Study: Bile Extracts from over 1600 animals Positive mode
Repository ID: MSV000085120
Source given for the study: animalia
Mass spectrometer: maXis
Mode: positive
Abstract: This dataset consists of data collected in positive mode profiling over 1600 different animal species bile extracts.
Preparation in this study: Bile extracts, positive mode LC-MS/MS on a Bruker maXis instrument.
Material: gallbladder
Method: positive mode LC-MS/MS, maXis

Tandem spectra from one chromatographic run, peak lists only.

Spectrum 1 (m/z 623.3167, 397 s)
strong (>30%): 623.3148 540.0074 461.2614 443.2518 341.3024 283.0181 265.0083 184.0730
medium (5-30%): 477.9908 342.3066

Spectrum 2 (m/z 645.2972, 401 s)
strong (>30%): 465.2355 286.9893 184.0709
medium (5-30%): 585.2936 470.3735 466.2422 461.3214 305.0006 288.0013 286.9563

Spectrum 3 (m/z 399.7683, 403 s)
strong (>30%): 357.2303 339.2192
medium (5-30%): 358.2421 340.2203 337.2033 335.1675 331.2149 321.2071 313.2065 163.0170

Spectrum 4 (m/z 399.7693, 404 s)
strong (>30%): 357.2239 339.2202
medium (5-30%): 362.2529 340.2300 331.2177 321.1648 313.2074 163.0173 133.0952 124.9995

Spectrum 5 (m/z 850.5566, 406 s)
strong (>30%): 782.5591 184.0726 146.9839
medium (5-30%): 783.5652 724.5048 723.4896 600.5094 599.5040 577.5222 185.0685

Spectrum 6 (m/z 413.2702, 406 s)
strong (>30%): 337.2049
medium (5-30%): 357.2333 355.2147 355.1877 339.2115 338.2073 319.1954 301.1335 184.0699 163.0159

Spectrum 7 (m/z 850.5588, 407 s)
strong (>30%): 782.5664 184.0727 146.9824
medium (5-30%): 783.5712 723.5013 600.5003 599.5036 599.4578 577.5145 185.0724

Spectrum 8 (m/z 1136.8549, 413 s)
strong (>30%): 808.5881 783.5760 782.5723 723.4987 184.0766
medium (5-30%): 809.5950 750.5110 724.5030 599.5001 146.9843

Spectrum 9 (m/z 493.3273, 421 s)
strong (>30%): 493.3264 184.0728
medium (5-30%): 491.3123 125.0012 104.1071

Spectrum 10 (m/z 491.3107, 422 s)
strong (>30%): 491.3125
medium (5-30%): 459.2478 263.0483 184.0719
weak (<5%): 376.1798 337.2531 320.1033 319.0928 312.1789 147.1141

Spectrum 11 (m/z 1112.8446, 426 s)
strong (>30%): 783.5676 782.5657
medium (5-30%): 784.5771 724.4939 723.4929 600.5018 599.4994 146.9822

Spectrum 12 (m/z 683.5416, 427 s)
strong (>30%): 353.2644 184.0718
medium (5-30%): 354.2695 351.2281

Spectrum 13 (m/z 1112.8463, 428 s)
strong (>30%): 783.5690 782.5649
medium (5-30%): 784.5756 724.4957 723.4944 600.5027 599.4987 146.9822
weak (<5%): 577.5171

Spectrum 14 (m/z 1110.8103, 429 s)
strong (>30%): 783.5706 782.5674
medium (5-30%): 784.5720 724.4985 723.4933 599.5001 146.9816
weak (<5%): 600.5065

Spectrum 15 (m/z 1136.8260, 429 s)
strong (>30%): 809.5848 808.5811
medium (5-30%): 810.5851 783.5668 782.5671 750.5169 749.5068 626.5200 625.5141 146.9823

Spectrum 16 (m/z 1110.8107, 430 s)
strong (>30%): 783.5714 782.5648
medium (5-30%): 809.5877 808.5825 784.5753 749.5127 724.4945 723.4934 599.5020 146.9827

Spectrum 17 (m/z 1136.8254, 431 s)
strong (>30%): 809.5884 808.5804 749.5097
medium (5-30%): 810.5905 783.5667 782.5588 750.5128 626.5233 625.5087 146.9837

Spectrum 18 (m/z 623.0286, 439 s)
strong (>30%): 623.0349 540.0062
medium (5-30%): 558.0179 541.0150 477.9787 475.9882 415.9726 393.9685 331.9539 184.0711

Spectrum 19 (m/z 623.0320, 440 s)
strong (>30%): 623.0344 558.0189 540.0065 477.9857
medium (5-30%): 475.9832 455.9893 415.9802 413.9781 393.9716 184.0759

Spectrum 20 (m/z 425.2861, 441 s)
strong (>30%): 425.2871
medium (5-30%): 255.0862
weak (<5%): 368.1812 199.0318 194.9541 184.0782 155.0166 147.1163 108.0844

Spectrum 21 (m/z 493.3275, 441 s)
strong (>30%): 493.3269 184.0729
medium (5-30%): 313.2682 124.9974 104.1079

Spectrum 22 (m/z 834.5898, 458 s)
strong (>30%): 184.0723
medium (5-30%): 834.6020 775.5248 652.5347 651.5339 649.5186 629.5621 185.0773 146.9807
weak (<5%): 776.5304

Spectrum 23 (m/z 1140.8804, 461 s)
strong (>30%): 783.5715 782.5652
medium (5-30%): 784.5748 780.5523 724.4996 723.4929 599.4969 146.9824
weak (<5%): 600.5002

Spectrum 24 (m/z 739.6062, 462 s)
strong (>30%): 381.2968 184.0741
medium (5-30%): 382.2975 186.0801
weak (<5%): 459.2462 185.0799

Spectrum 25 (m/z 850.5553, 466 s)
strong (>30%): 782.5613 723.4946 599.4987 184.0738 146.9828
medium (5-30%): 783.5656 725.4941 724.5002 600.5134 577.5225

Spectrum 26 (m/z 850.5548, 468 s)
strong (>30%): 782.5621 184.0725 146.9813
medium (5-30%): 783.5693 724.4901 723.4874 600.5027 599.4984 577.5172 185.0752

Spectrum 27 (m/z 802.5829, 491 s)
strong (>30%): 413.2632 184.0731
medium (5-30%): 800.6084 798.5851 796.5787 747.4898 414.2666 146.9822
weak (<5%): 301.1395 185.0733

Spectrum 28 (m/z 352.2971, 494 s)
strong (>30%): 352.2990
medium (5-30%): 144.0787 142.0659
weak (<5%): 262.2571 212.1398 184.0710 170.0928 157.0887 156.0782 143.0716

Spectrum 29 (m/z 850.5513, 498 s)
strong (>30%): 783.5729 782.5635 723.5035 599.4976 184.0730 146.9823
medium (5-30%): 724.4984 600.5007 597.4816 577.5168

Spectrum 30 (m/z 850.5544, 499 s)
strong (>30%): 783.5660 782.5610 723.4895 599.4982 184.0709 146.9815
medium (5-30%): 780.5519 721.4767 600.4991 577.5173

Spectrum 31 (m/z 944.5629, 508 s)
strong (>30%): 809.5825 808.5906 184.0707 146.9821
medium (5-30%): 808.5071 749.5016 626.5136 625.5289 604.5279 603.5251

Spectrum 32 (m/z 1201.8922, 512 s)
strong (>30%): 809.5815 808.5864 782.5579 184.0720
medium (5-30%): 834.6115 796.5775 783.5726 750.5062 749.5045 146.9813

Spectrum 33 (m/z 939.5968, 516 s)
strong (>30%): 939.5948
medium (5-30%): 808.5866 749.5141 625.5215 184.0725 146.9847
weak (<5%): 809.5975 797.5695 796.5677 749.4857

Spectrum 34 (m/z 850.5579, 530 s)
strong (>30%): 783.5663 782.5668 723.4935 599.5014 146.9816
medium (5-30%): 784.5684 724.4879 600.5063 578.5162 577.5218

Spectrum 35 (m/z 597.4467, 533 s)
strong (>30%): 597.4432 317.2043
medium (5-30%): 341.3633 340.3605 318.2108 313.3247 312.3153 311.2972 283.2655 200.9480

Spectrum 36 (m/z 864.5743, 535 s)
strong (>30%): 796.5823 737.5055 613.5142 146.9824
medium (5-30%): 808.5791 797.5707 738.5078 614.5239 591.5378 542.4761

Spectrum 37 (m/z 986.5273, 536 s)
strong (>30%): 783.5627 782.5674 146.9830
medium (5-30%): 796.5969 784.5727 780.5847 724.4938 723.5074 599.4996 184.0732

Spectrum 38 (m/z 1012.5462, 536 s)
strong (>30%): 809.5830 808.5883 749.5042
medium (5-30%): 810.5942 808.5051 806.5587 782.5446 750.5165 625.4997 146.9839

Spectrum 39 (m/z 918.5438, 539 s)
strong (>30%): 783.5748 782.5674 723.4995 146.9840
medium (5-30%): 784.5766 724.5122 724.4761 599.5111 577.5057 469.3264

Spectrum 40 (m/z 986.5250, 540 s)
strong (>30%): 783.5632 782.5688 146.9819
medium (5-30%): 796.5724 784.5775 724.4913 723.4859 599.5048 226.9531 184.0745

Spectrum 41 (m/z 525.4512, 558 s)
strong (>30%): 525.4468
medium (5-30%): 523.5966 523.3834 522.5945 184.0647
weak (<5%): 523.4399 256.2660

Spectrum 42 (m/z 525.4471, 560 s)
strong (>30%): 525.4446 522.5964
medium (5-30%): 523.5927 523.5156 523.4232 522.4548 457.3642 298.3495 270.3110 142.9394

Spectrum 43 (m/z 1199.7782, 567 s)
strong (>30%): 1199.7803
medium (5-30%): 1197.7424 808.5931 796.5880 782.5795
weak (<5%): 1197.8118 809.5854 797.5225 599.4948 226.9444

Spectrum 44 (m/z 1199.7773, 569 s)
strong (>30%): 1199.7836
medium (5-30%): 806.5661 797.5757 796.5763 782.5650 226.9527
weak (<5%): 1197.8197 808.5654 783.5962 146.9841

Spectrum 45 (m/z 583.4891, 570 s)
strong (>30%): 583.4907
weak (<5%): 304.2052 303.2289 270.9702 226.9389 184.8870 174.9513 158.9622

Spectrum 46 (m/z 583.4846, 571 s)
strong (>30%): 583.4883
medium (5-30%): 303.2291
weak (<5%): 581.5088 581.4621 323.2192 301.2171 244.1142 226.9488 175.0344 134.9800

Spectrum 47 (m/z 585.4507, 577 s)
strong (>30%): 585.4474
medium (5-30%): 583.4855 583.4191 529.3740 302.2139 243.9424 226.9481 216.9168 158.9677
weak (<5%): 244.9779

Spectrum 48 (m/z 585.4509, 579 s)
strong (>30%): 585.4448
medium (5-30%): 583.4742 529.3812 314.9962 312.9597 301.2158 280.2220 177.0514 176.0670 158.9635

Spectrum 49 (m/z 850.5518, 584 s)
strong (>30%): 783.5535 782.5741 723.4965 599.4979 146.9833
medium (5-30%): 784.5667 780.5695 724.4846 577.5114 226.9503

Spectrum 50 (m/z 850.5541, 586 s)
strong (>30%): 783.5634 782.5773 782.5230 723.4969 599.5003 146.9805
medium (5-30%): 724.5061 600.5012 577.5267 226.9547

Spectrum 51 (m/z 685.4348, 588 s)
strong (>30%): 685.4344
weak (<5%): 683.5198

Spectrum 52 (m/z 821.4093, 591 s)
strong (>30%): 686.4368 685.4344
medium (5-30%): 763.5189 687.4319 685.3109 639.5102 542.2521 226.9492 184.0751 146.9813

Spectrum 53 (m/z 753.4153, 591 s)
strong (>30%): 686.4371 685.4317
medium (5-30%): 687.4331 685.3651 226.9466 216.9290 200.9561 184.0739 158.9615 146.9757

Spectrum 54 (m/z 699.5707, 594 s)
strong (>30%): 699.5743 226.9507
medium (5-30%): 697.5229 362.9228 226.8911 184.0719 158.9653
weak (<5%): 200.9510 187.0782 159.9592

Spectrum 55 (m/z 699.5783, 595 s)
strong (>30%): 699.5771 226.9542
medium (5-30%): 697.5408 184.0767 158.9620
weak (<5%): 362.9236 311.2987 226.9019 200.9591 159.9835

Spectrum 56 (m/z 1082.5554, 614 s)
strong (>30%): 811.6077 810.5905 808.5771
medium (5-30%): 811.4611 809.5796 752.5045 751.5197 472.9017 404.9177 226.9481

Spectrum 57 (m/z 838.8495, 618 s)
strong (>30%): 226.9504
medium (5-30%): 652.5317 430.9075 362.9184 294.9419 200.9567 184.0688 158.9621 146.9857
weak (<5%): 769.5918

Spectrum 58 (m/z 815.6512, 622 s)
strong (>30%): 815.6521 226.9536 184.0747 146.9813
medium (5-30%): 811.5991 752.5345 628.5356 606.5612 270.9656 200.9505

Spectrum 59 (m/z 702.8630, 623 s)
strong (>30%): 226.9495 184.0732
medium (5-30%): 362.9210 294.9337 158.9655
weak (<5%): 700.5580 362.8864

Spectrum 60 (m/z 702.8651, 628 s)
strong (>30%): 226.9497 184.0736 158.9644
medium (5-30%): 362.9199 294.9352

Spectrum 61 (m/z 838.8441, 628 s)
strong (>30%): 226.9516
medium (5-30%): 836.6357 498.9001 430.9034 362.9275 294.9274 227.9570 184.0733 158.9591 146.9809

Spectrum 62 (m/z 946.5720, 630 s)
strong (>30%): 811.5974 810.6011 751.5346 627.5247 146.9814
medium (5-30%): 808.5872 752.5421 749.4755 605.5555 226.9539

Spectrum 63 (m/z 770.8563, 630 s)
strong (>30%): 226.9520 184.0724
medium (5-30%): 430.9023 362.9279 294.9388 158.9649 146.9825
weak (<5%): 226.8978 125.0007

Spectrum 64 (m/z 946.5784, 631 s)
strong (>30%): 811.6023 810.6043 751.5267 627.5210 226.9552 146.9824
medium (5-30%): 808.5903 752.5117 628.5349 625.5176

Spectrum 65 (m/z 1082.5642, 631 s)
strong (>30%): 811.6060 810.5957
medium (5-30%): 811.5002 809.5703 808.5819 808.5303 752.5277 751.5067 226.9537 146.9799

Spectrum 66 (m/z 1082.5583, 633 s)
strong (>30%): 811.5989 810.6002
medium (5-30%): 812.6096 809.6000 808.5896 808.5573 751.5267 362.9186 226.9483 146.9826

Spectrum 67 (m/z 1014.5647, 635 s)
strong (>30%): 811.5929 810.5971
medium (5-30%): 812.6072 809.6005 808.5775 808.5268 752.5320 751.5237 226.9510 146.9797

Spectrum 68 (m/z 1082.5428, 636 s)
strong (>30%): 811.5941 810.5942
medium (5-30%): 812.5515 809.5884 808.5692 752.5169 751.5293 751.4818 627.5305 146.9820

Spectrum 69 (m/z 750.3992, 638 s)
strong (>30%): 711.3750 710.3806 709.3795
medium (5-30%): 712.3800 709.2150 693.3557 270.9766 226.9546 184.0712
weak (<5%): 216.9202

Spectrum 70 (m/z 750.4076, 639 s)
strong (>30%): 711.3804 710.3864 709.3781
medium (5-30%): 712.3848 710.3058 216.9202 184.0589

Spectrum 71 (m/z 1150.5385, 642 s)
strong (>30%): 811.5836 810.6012
medium (5-30%): 878.5888 812.6083 809.5867 808.5892 472.8963 404.9242 226.9498 200.9564

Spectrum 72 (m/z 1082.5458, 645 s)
strong (>30%): 811.5970 810.5995
medium (5-30%): 812.6042 810.4666 808.5928 751.5198 749.4745 627.5337 226.9444 146.9814

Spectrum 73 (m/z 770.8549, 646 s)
strong (>30%): 226.9519 184.0724
medium (5-30%): 430.9211 362.9262 294.9402 184.0374 158.9617 146.9778

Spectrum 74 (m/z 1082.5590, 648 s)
strong (>30%): 811.6071 810.5963
medium (5-30%): 1080.2479 810.4357 808.5721 752.5203 751.5056 627.5311 226.9518 146.9858

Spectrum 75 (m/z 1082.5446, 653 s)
strong (>30%): 811.5897 810.6028
medium (5-30%): 1079.2767 812.5944 809.5796 808.5679 752.5318 751.5361 627.5350 146.9830

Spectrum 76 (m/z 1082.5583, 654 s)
strong (>30%): 811.6009 810.5985 751.5287
medium (5-30%): 812.6204 812.5815 808.5849 752.5361 627.5259 430.9180 146.9750

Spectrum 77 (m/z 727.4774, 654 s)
strong (>30%): 727.4818 686.4400 685.4329
medium (5-30%): 725.5008 666.4783 543.4324 542.4701 226.9403 200.9501 184.0641

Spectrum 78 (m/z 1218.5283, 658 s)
strong (>30%): 811.5963 810.5989
medium (5-30%): 878.6041 812.6039 809.5267 808.5977 808.5590 430.9149 226.9519 146.9815

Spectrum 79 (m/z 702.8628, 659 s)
strong (>30%): 226.9502
medium (5-30%): 362.9251 184.0713 158.9626
weak (<5%): 294.9369

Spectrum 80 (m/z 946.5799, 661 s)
strong (>30%): 811.6060 810.5992 751.5304 627.5267 146.9810
medium (5-30%): 812.6025 809.5845 752.5197 628.5404 605.5470

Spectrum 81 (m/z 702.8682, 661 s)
strong (>30%): 226.9507
medium (5-30%): 362.9222 294.9359 227.9550 184.0725 158.9619

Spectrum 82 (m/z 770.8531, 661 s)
strong (>30%): 226.9504 184.0738
medium (5-30%): 727.4910 709.4896 430.9190 362.9135 294.9377 158.9650 146.9794 125.0014

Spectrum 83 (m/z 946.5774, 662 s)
strong (>30%): 811.6177 810.6042 751.5264 627.5291 146.9838
medium (5-30%): 812.6110 811.5786 808.5880 752.5287 605.5433

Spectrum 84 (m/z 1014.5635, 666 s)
strong (>30%): 811.6033 810.5948 751.5325
medium (5-30%): 812.5927 810.4772 808.5783 752.5131 627.5375 226.9499 146.9830

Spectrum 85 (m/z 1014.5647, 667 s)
strong (>30%): 811.5972 810.6038
medium (5-30%): 812.6259 812.5770 808.5815 752.5269 751.5251 627.5248 226.9526 146.9809

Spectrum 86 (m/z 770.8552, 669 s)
strong (>30%): 226.9512 184.0738
medium (5-30%): 362.9300 227.9529 158.9667 146.9793

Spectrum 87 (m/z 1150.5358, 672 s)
strong (>30%): 811.6038 810.5981
medium (5-30%): 878.5645 812.6061 811.4921 810.4747 808.5870 751.5297 270.9816 226.9535

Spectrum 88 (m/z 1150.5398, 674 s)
strong (>30%): 811.5967 810.5960
medium (5-30%): 879.5880 878.5969 812.5994 809.6002 808.5873 751.5226 270.9815 226.9342

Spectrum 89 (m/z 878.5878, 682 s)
strong (>30%): 811.5995 810.5977 751.5302 627.5328 146.9827
medium (5-30%): 812.6060 752.5285 628.5368 625.5254 605.5466

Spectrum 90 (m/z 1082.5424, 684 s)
strong (>30%): 811.5897 810.6010 808.5898
medium (5-30%): 878.5817 812.6147 751.5098 362.9311 336.9213 226.9484 146.9831

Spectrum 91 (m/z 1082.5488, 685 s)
strong (>30%): 811.5912 810.6008
medium (5-30%): 812.5882 809.5784 808.5726 752.5135 751.5189 270.9714 226.9519 146.9817

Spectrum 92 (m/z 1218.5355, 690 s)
strong (>30%): 811.6105 810.5905
medium (5-30%): 878.5933 812.5993 810.4359 809.5975 808.5665 751.5388 430.9081 362.9203

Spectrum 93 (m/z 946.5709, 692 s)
strong (>30%): 811.6028 810.5946 751.5139 627.5356 146.9815
medium (5-30%): 752.5238 749.5150 628.5356 605.5572 226.9505

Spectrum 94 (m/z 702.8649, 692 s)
strong (>30%): 226.9505 158.9659
medium (5-30%): 430.9145 362.9198 294.9290 184.0728

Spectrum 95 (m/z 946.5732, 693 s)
strong (>30%): 811.5999 810.5962 751.5206 627.5266 146.9823
medium (5-30%): 808.5718 752.5252 749.5004 628.5377 226.9475

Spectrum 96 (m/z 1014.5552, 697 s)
strong (>30%): 811.5928 810.5906
medium (5-30%): 812.5990 808.5640 752.5261 751.5164 751.4525 627.5112 226.9494 146.9823

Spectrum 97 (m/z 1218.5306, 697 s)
strong (>30%): 811.5992 810.5925
medium (5-30%): 879.5821 878.5816 810.4489 808.5799 752.5190 751.5215 226.9502 146.9831

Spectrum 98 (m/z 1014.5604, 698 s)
strong (>30%): 811.5980 810.5958
medium (5-30%): 812.5709 811.5109 808.5738 752.5211 751.5211 627.5339 226.9468 146.9825

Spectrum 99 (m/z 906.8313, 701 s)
strong (>30%): 226.9502
medium (5-30%): 566.8766 498.9058 498.8666 430.9109 362.9256 294.9373 158.9632
weak (<5%): 810.5999 363.9270

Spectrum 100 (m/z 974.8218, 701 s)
strong (>30%): 430.9141 362.9309 362.8943 226.9521
medium (5-30%): 751.5427 566.8960 498.8883 294.9315 158.9599 146.9834

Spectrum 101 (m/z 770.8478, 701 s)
strong (>30%): 226.9492
medium (5-30%): 430.9052 362.9277 294.9324 184.0727 158.9638
weak (<5%): 226.9017

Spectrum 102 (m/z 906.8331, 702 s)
strong (>30%): 430.9135 362.9247 226.9491
medium (5-30%): 566.8900 498.9037 294.9349 270.9816 158.9640 146.9820
weak (<5%): 363.9402

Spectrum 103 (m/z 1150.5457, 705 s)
strong (>30%): 811.5989 810.6024
medium (5-30%): 812.6201 810.4485 808.5652 751.5319 430.9247 226.9576 200.9494 146.9819

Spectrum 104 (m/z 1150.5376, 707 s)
strong (>30%): 811.6083 810.5961
medium (5-30%): 879.5851 878.5892 812.6181 812.5753 810.4859 809.5827 808.5885 751.5172

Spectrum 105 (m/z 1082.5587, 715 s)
strong (>30%): 811.5990 810.5943
medium (5-30%): 878.5876 812.5893 810.4278 808.5670 752.5166 751.5227 226.9540 146.9814

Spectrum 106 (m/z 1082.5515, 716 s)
strong (>30%): 811.6038 810.6014
medium (5-30%): 812.6003 811.5034 810.4774 808.5675 752.5373 751.5203 226.9476 146.9836

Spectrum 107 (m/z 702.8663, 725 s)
strong (>30%): 226.9512 184.0724 158.9661
medium (5-30%): 362.9151 336.2061 335.2207 294.9341 227.9572

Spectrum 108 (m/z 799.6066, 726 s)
strong (>30%): 184.0728 146.9791
medium (5-30%): 797.5812 796.5826 788.6229 738.5181 737.5170 613.5142 226.9483 185.0746

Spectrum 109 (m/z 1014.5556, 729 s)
strong (>30%): 811.6068 810.5931 751.5276
medium (5-30%): 812.6027 810.4723 808.5695 753.5293 752.5285 627.5238 146.9805

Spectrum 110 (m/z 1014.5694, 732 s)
strong (>30%): 811.6067 810.6028 751.5263
medium (5-30%): 812.6069 808.5866 752.5355 628.5305 627.5416 336.9258 146.9813

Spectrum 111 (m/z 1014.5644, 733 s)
strong (>30%): 811.6088 810.5998
medium (5-30%): 812.6091 752.5300 751.5279 627.5359 472.9017 336.9277 226.9518 146.9822

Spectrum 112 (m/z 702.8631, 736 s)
strong (>30%): 226.9502 184.0721
medium (5-30%): 430.9110 362.9242 294.9371 158.9624
weak (<5%): 227.9552 185.0752

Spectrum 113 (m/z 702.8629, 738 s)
strong (>30%): 226.9518 184.0724
medium (5-30%): 430.9116 362.9255 227.9578 200.9527 158.9658
weak (<5%): 294.9375 185.0696

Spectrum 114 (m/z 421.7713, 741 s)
strong (>30%): 355.1942 353.1818 335.1626 163.0182
medium (5-30%): 357.1963 354.1905 337.1800 330.0449 189.0011 184.0690

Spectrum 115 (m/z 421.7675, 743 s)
strong (>30%): 356.1933 355.1920 335.1626 163.0157
medium (5-30%): 357.2016 353.1862 337.1869 336.1631 184.0686 125.0014

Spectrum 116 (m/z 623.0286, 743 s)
strong (>30%): 623.0323 540.0061 477.9886 184.0749
medium (5-30%): 558.0167 475.9908 455.9767 415.9675 393.9724 331.9544

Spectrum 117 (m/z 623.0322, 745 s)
strong (>30%): 623.0328 558.0189 540.0051 477.9892
medium (5-30%): 475.9947 455.9893 413.9785 393.9691 331.9524 184.0732

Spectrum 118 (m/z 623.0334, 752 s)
strong (>30%): 623.0326 558.0149 540.0063 477.9877
medium (5-30%): 475.9970 455.9902 415.9745 413.9781 393.9724 351.9629
